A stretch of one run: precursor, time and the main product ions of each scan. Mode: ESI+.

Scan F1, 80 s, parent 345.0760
345.0753 (181), 335.0914 (679), 317.0808 (999), 299.0665 (70), 84.9598 (50)

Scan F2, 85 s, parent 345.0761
345.0763 (167), 335.0915 (704), 317.0809 (999), 299.0702 (40), 84.9599 (40)

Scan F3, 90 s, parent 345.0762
345.0764 (161), 335.0913 (623), 317.0809 (999), 299.0683 (52), 84.9599 (40)

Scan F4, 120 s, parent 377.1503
331.1176 (366), 313.1067 (999), 303.1223 (133), 295.0957 (79), 285.1119 (225), 267.1007 (43), 102.9703 (46), 84.9599 (291)

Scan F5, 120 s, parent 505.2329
336.1208 (44), 331.1176 (426), 313.1067 (999), 303.1224 (161), 295.0961 (66), 285.1118 (246), 267.1025 (43), 84.9599 (259)

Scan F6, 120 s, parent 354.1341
331.1175 (379), 313.1065 (999), 303.1221 (142), 295.0950 (97), 285.1118 (200), 102.9705 (43), 84.9598 (330)

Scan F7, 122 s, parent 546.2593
505.2345 (59), 331.1176 (399), 313.1066 (999), 303.1222 (125), 295.0956 (81), 285.1118 (184), 84.9598 (194)

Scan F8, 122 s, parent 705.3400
513.2155 (522), 495.2067 (135), 477.2367 (256), 339.1002 (136), 321.0887 (999), 303.1218 (480), 303.0793 (242), 285.1117 (566)

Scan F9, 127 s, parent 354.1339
336.1234 (46), 331.1176 (430), 313.1066 (999), 303.1224 (171), 295.0975 (54), 285.1121 (237), 267.1025 (49), 102.9703 (63), 84.9599 (414)

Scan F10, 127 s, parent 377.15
336.1226 (49), 331.1177 (363), 313.1066 (999), 303.1222 (162), 295.0954 (86), 285.1119 (254), 216.0882 (72), 102.9703 (49), 84.9598 (395)

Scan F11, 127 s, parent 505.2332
331.1174 (355), 313.1066 (999), 303.1223 (181), 295.0961 (78), 285.1120 (284), 267.1014 (41), 102.9702 (40), 84.9598 (353)

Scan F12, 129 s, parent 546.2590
505.2339 (66), 336.1231 (43), 331.1176 (368), 313.1067 (999), 303.1222 (136), 295.0959 (78), 285.1119 (194), 84.9598 (227)

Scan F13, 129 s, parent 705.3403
513.2157 (530), 495.1974 (195), 477.2384 (398), 339.1002 (57), 321.0887 (999), 303.1222 (481), 303.0783 (249), 285.1118 (612)

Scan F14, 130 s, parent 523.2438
505.2290 (63), 331.1181 (352), 313.1068 (999), 303.1231 (146), 285.1122 (242), 84.9599 (163)

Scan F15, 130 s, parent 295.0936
285.1127 (480), 253.9992 (88), 228.0201 (51), 226.0049 (84), 206.2198 (46), 118.9492 (54), 102.9703 (191), 84.9600 (999)

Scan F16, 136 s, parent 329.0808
329.0810 (208), 319.0966 (418), 301.0855 (999), 283.0740 (56)

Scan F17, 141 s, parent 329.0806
329.0804 (136), 319.0965 (452), 301.0854 (999), 283.0740 (61)

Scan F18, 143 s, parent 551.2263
551.2250 (999), 549.2255 (22), 533.2125 (43), 531.2183 (16), 460.1712 (45), 386.1465 (22), 369.1153 (24), 325.1138 (256), 307.1029 (113), 297.1187 (23), 279.1080 (16), 162.0507 (20)

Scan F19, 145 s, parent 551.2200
551.2249 (999), 533.2141 (27), 531.2191 (11), 460.1689 (37), 325.1141 (244), 307.1039 (121)

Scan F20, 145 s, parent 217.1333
217.1340 (632), 189.1389 (66), 172.1122 (999), 148.0759 (62), 120.0809 (142), 105.0699 (50)

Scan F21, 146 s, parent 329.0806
329.0800 (171), 319.0965 (515), 301.0855 (999), 283.0765 (51)

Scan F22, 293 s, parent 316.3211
316.3209 (999), 106.0863 (255), 88.0758 (129), 85.1014 (40)

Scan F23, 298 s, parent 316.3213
316.3210 (999), 298.3098 (14), 106.0863 (247), 88.0758 (127), 85.1013 (23)

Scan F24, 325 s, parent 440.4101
440.4102 (999), 340.3214 (766), 300.2892 (110), 283.2630 (527), 123.1166 (33), 102.0914 (171), 85.0650 (53), 84.0807 (35)

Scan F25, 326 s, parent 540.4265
540.4263 (534), 340.3214 (999), 283.2629 (547), 123.1169 (302), 102.0914 (280), 84.0809 (57), 81.0701 (112)

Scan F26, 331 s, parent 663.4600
663.4650 (389), 607.3937 (356), 551.3292 (558), 495.2661 (999), 439.2037 (630), 383.1405 (483), 327.0791 (260)

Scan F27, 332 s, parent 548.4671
548.4674 (999), 270.2788 (679), 219.1746 (683), 88.0757 (206), 87.0443 (31)

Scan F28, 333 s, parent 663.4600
663.4651 (775), 607.3906 (288), 551.3286 (450), 495.2661 (999), 439.2035 (548), 383.1413 (347), 327.0779 (221)

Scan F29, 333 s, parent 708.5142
673.1804 (49), 663.4573 (354), 607.3912 (684), 551.3297 (628), 495.2668 (999), 439.2034 (537), 383.1407 (318), 327.0769 (160), 306.1868 (43), 291.0595 (54), 201.9883 (59), 195.1635 (47), 167.9796 (53)

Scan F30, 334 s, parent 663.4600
663.4537 (134), 607.3890 (281), 551.3286 (558), 495.2662 (999), 439.2035 (571), 383.1407 (374), 327.0787 (289)

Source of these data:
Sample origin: Bacillus subtilis
MS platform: Q Exactive
Study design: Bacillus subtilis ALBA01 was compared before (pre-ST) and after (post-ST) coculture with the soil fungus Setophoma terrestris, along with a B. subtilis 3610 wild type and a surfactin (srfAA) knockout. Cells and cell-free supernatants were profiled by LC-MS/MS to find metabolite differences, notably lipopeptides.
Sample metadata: medium: LB; material: cell-free supernatant
Data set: Bacilus subtilis fungus interaction II
